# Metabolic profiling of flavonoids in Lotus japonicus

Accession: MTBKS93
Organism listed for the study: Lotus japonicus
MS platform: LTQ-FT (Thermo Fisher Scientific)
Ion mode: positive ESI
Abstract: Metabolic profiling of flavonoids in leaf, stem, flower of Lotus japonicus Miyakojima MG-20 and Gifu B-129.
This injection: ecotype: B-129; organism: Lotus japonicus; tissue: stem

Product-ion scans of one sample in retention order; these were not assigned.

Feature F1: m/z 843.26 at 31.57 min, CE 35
strong (>30%): 432.96 287.00
weak (<5%): 594.85

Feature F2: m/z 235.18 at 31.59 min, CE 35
strong (>30%): 85.94
medium (5-30%): 86.91

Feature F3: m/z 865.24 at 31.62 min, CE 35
strong (>30%): 719.04 720.06
medium (5-30%): 433.08 721.08 717.06
weak (<5%): 434.01

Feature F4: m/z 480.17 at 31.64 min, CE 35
strong (>30%): 358.90 341.09 439.91 299.99 437.91
medium (5-30%): 193.00 323.09 234.96 359.95 311.00 327.07 342.07 187.04 281.96 291.13 205.00 136.94 438.99 290.92 160.86 329.10 457.58
weak (<5%): 309.04 175.06 163.08 162.89 460.95 457.31

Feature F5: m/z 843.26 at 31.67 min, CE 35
strong (>30%): 287.01 432.92
medium (5-30%): 479.81 594.92
weak (<5%): 806.86 823.92 433.88 594.12

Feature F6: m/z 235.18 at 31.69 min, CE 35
strong (>30%): 85.96
weak (<5%): 86.90

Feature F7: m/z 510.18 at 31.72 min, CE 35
strong (>30%): 208.99 388.87 371.05 357.09 234.88
medium (5-30%): 205.05 329.93 166.96 353.00 180.97 311.90 209.96 191.00 176.96 358.97 389.83 222.91 187.10 390.08 312.08 341.04 353.26 358.09
weak (<5%): 192.95 247.04 217.04 372.03 160.95

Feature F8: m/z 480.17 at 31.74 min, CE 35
strong (>30%): 358.86 341.12
medium (5-30%): 300.00 439.85 193.01 437.86 235.00 323.05 359.98 359.70 327.02 160.95 281.95 204.99 311.09 342.14 291.09 136.97 174.91
weak (<5%): 186.98 379.03 329.04 438.77 457.51 179.01 310.71

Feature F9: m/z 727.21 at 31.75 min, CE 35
strong (>30%): 432.97 287.00 419.00 564.93
medium (5-30%): 580.94 529.05 401.06 383.05 546.93
weak (<5%): 353.02 582.02 420.04 461.05

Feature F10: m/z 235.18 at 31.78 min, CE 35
strong (>30%): 85.97
medium (5-30%): 86.96

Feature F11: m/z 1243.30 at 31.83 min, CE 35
strong (>30%): 633.05
medium (5-30%): 633.98 486.98

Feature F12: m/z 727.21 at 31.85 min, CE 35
strong (>30%): 433.00 287.00 564.87 419.01
medium (5-30%): 580.98 547.04 528.99 401.09 383.05
weak (<5%): 709.05 353.05 461.09 420.06

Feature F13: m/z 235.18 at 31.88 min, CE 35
strong (>30%): 85.91
medium (5-30%): 86.91

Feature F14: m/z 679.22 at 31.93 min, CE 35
strong (>30%): 323.02 311.07 340.95
medium (5-30%): 279.07 291.06 251.05 633.03 324.09 218.94
weak (<5%): 262.99 259.06 312.03 634.07 658.97

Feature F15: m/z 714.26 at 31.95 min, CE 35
strong (>30%): 678.81 311.04 340.85 323.03
medium (5-30%): 279.00 679.81 311.92 251.09 676.77 291.01 677.03
weak (<5%): 341.87 324.01 667.08 355.92 674.98 666.78

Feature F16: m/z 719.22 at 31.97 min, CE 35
strong (>30%): 543.12
medium (5-30%): 544.12 700.96 672.91 589.19 545.27
weak (<5%): 545.07 682.81 701.91 673.98 682.52

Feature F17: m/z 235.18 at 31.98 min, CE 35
strong (>30%): 85.91
medium (5-30%): 86.96

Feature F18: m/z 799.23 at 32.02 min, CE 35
strong (>30%): 432.99 286.96

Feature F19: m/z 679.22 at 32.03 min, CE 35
strong (>30%): 323.05 311.06
medium (5-30%): 341.03 340.80 291.04 278.99 633.08 251.07 659.21 659.01 634.17 219.04
weak (<5%): 635.36 635.03 660.07 519.20 661.15 324.12 665.55 295.10 231.05 660.85 505.10 217.04

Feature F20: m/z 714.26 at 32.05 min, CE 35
strong (>30%): 678.75 311.04 323.04 340.90
medium (5-30%): 279.00 679.64 312.00 679.94 251.02 676.92 291.06 677.88
weak (<5%): 533.05 355.92 341.94 323.91 696.97

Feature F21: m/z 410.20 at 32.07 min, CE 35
strong (>30%): 392.74
medium (5-30%): 307.05 374.92 325.08
weak (<5%): 248.94 356.86

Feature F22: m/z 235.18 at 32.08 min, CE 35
strong (>30%): 85.99
medium (5-30%): 86.98

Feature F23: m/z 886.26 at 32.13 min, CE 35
strong (>30%): 287.04 432.88 594.82 291.89
medium (5-30%): 453.75 829.27 867.03 868.09 273.97 746.58 840.50 838.01 869.01 871.39 798.46 866.10 627.60 838.14 467.01 777.75 863.49 829.77 302.80 448.86
weak (<5%): 816.88 723.27 841.24 291.55

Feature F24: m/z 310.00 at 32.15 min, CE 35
strong (>30%): 281.89 246.00 267.91 244.00
medium (5-30%): 246.96 203.88 245.00 280.93 201.90 282.74 282.94 176.77 209.00 207.96 268.89 266.99 209.97 266.79
weak (<5%): 174.78 279.05 174.99 289.47 204.98 264.99 196.84

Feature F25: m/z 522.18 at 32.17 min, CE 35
strong (>30%): 333.01
medium (5-30%): 489.00 314.78 315.03 350.96 201.01 379.98
weak (<5%): 350.70 334.07 476.93 490.05 503.08 361.99 312.96 505.12 486.99 361.04 504.54

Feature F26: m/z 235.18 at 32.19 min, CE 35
strong (>30%): 85.94
weak (<5%): 86.92

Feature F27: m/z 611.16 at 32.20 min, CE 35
strong (>30%): 448.10 397.14 448.94
medium (5-30%): 398.15 577.15 195.04 436.07 303.01 365.22 368.10 578.10 365.01 236.09 366.18 449.98 369.12 195.99
weak (<5%): 235.84 553.18 399.14 553.00 224.12 192.10 434.10 593.16

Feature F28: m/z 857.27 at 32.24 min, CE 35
strong (>30%): 432.97 287.05
medium (5-30%): 837.78 837.11 837.41 838.14 838.87
weak (<5%): 681.18 594.87 840.23 711.10 693.91 810.96

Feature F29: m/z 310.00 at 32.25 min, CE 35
strong (>30%): 281.90 267.83 245.95 243.98
medium (5-30%): 203.89 244.95 201.87 246.88 282.96 280.94 209.01 176.89 266.90 268.86 208.01 210.00
weak (<5%): 265.90 174.99 210.99 224.82 202.91 217.91 289.47 180.01

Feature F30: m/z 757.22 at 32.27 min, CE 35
strong (>30%): 432.96 286.99 594.96
medium (5-30%): 288.00 433.95 595.86 553.32 596.15 448.85 737.92 739.26 736.90 740.11
weak (<5%): 347.00 729.85 449.13 329.09 579.13 738.14 737.19 733.23 577.22 711.99 347.94 744.27 434.32 601.40 466.39

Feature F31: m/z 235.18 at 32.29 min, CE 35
strong (>30%): 85.96
medium (5-30%): 86.92

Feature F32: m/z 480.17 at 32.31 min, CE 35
strong (>30%): 358.95 341.09 439.87 437.91
medium (5-30%): 299.91 359.92 192.97 234.87 323.05 311.05 204.97 438.91 327.10 187.07 342.00 329.01 282.01 291.05 160.92 175.00
weak (<5%): 457.56 461.00 179.03 136.92 333.02 358.19 279.03 463.01

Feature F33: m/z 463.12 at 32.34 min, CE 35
strong (>30%): 301.00
weak (<5%): 301.97 444.88

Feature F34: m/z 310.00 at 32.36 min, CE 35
strong (>30%): 281.91 245.95 267.82
medium (5-30%): 243.95 203.90 244.91 280.91 246.99 246.80 201.82 176.96 209.04 282.95 266.82 210.02 268.83 174.99 210.92
weak (<5%): 265.90 207.95 202.85

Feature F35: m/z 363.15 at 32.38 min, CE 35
strong (>30%): 345.03
medium (5-30%): 330.99

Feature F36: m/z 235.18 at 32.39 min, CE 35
strong (>30%): 85.90
medium (5-30%): 86.92

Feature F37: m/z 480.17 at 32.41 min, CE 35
strong (>30%): 358.87 341.05
medium (5-30%): 299.99 323.09 192.95 439.92 234.96 342.11 311.06 359.99 359.73 437.98 291.00 205.01 281.95 327.03 160.92 437.71 328.99 175.04 187.00 137.03
weak (<5%): 179.04 324.05 309.15 438.88 281.68

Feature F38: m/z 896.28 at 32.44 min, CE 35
strong (>30%): 463.92 837.72 302.04 570.32 735.09 748.14 463.46 836.41 734.00
medium (5-30%): 748.85 850.22 815.15 876.09 698.06 284.09 334.03 734.31 721.05 876.78 805.06 877.10 875.91 878.21 732.78 804.70 463.12 833.00 647.92

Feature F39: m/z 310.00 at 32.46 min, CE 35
strong (>30%): 281.91 245.99 267.90
medium (5-30%): 244.01 203.90 176.94 246.91 245.01 282.87 280.93 201.91 209.00 268.88 266.84 207.95
weak (<5%): 279.01 202.88 239.82 210.95 174.97 174.74 209.92 224.92

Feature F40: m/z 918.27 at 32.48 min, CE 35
strong (>30%): 772.17 486.12 773.13
medium (5-30%): 774.11 487.09 720.85 559.06 588.94
weak (<5%): 323.10

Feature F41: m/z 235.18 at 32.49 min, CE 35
strong (>30%): 85.96
medium (5-30%): 87.00

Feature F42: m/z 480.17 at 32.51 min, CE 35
strong (>30%): 358.88 341.09 299.98
medium (5-30%): 439.91 192.98 323.01 311.05 437.87 234.92 359.86 342.10 327.02 205.03 281.99 291.07 160.90 186.99 175.02 204.83 136.96 329.13
weak (<5%): 323.97 328.87 309.15 438.90 301.09 279.06 179.00

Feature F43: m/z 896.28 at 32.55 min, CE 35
strong (>30%): 463.88 301.78 302.03 283.95 837.76
medium (5-30%): 732.96 731.93 877.03 666.08 878.26 604.22 877.33 839.10 865.85 731.59 752.52 750.91 462.05 858.76 732.37 878.06 510.09 833.88 573.90 287.12 650.22 666.26 854.40

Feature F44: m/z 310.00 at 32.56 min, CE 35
strong (>30%): 281.90 245.96 267.82 243.93
medium (5-30%): 244.92 246.91 203.89 201.88 176.93 268.91 280.97 209.00 283.00 208.00 266.83 282.81 268.73 209.99 202.82 210.92
weak (<5%): 180.08 196.95 267.18 195.01 301.97 278.91 224.72 293.05

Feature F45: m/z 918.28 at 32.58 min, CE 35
strong (>30%): 772.13 773.12
medium (5-30%): 486.12 559.03 720.90 487.14 774.12 588.89
weak (<5%): 540.89 541.08 311.12 310.92 323.02 522.94

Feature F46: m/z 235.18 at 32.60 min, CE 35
strong (>30%): 85.92
medium (5-30%): 86.91

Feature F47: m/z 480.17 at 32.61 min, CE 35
strong (>30%): 358.87 341.08 439.88 437.87 299.99
medium (5-30%): 323.01 359.86 192.91 193.08 311.05 342.07 438.87 327.04 234.91 204.95 281.94 328.97 457.28 291.02 160.92 186.99 174.94 463.09 462.15 457.58 136.97 455.36 461.09

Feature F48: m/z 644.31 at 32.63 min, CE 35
strong (>30%): 429.15 591.06
medium (5-30%): 285.14 446.92 608.91 624.88 626.09 625.11
weak (<5%): 559.87 446.38 608.10

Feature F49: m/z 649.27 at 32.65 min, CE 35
strong (>30%): 487.18
medium (5-30%): 488.19 630.08
weak (<5%): 365.00 604.14 421.13 347.05 325.10

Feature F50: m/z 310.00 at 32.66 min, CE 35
strong (>30%): 281.86 267.87 245.93 244.00
medium (5-30%): 244.99 201.91 246.89 203.90 280.86 176.92 282.91 266.89 209.01 208.04 268.86 291.02 209.97 211.01 175.01
weak (<5%): 202.92 239.86 179.99 288.85 174.83 265.89 289.31 224.85

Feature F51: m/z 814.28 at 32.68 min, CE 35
strong (>30%): 437.87 291.01 470.74 470.47 439.89 308.69 309.02 803.75 738.33
medium (5-30%): 737.24 343.99 737.48 634.39 680.86 737.76 681.25 438.83 272.91 795.14 789.83 531.78 533.91 794.86 455.32 455.58 440.95 738.96 650.78
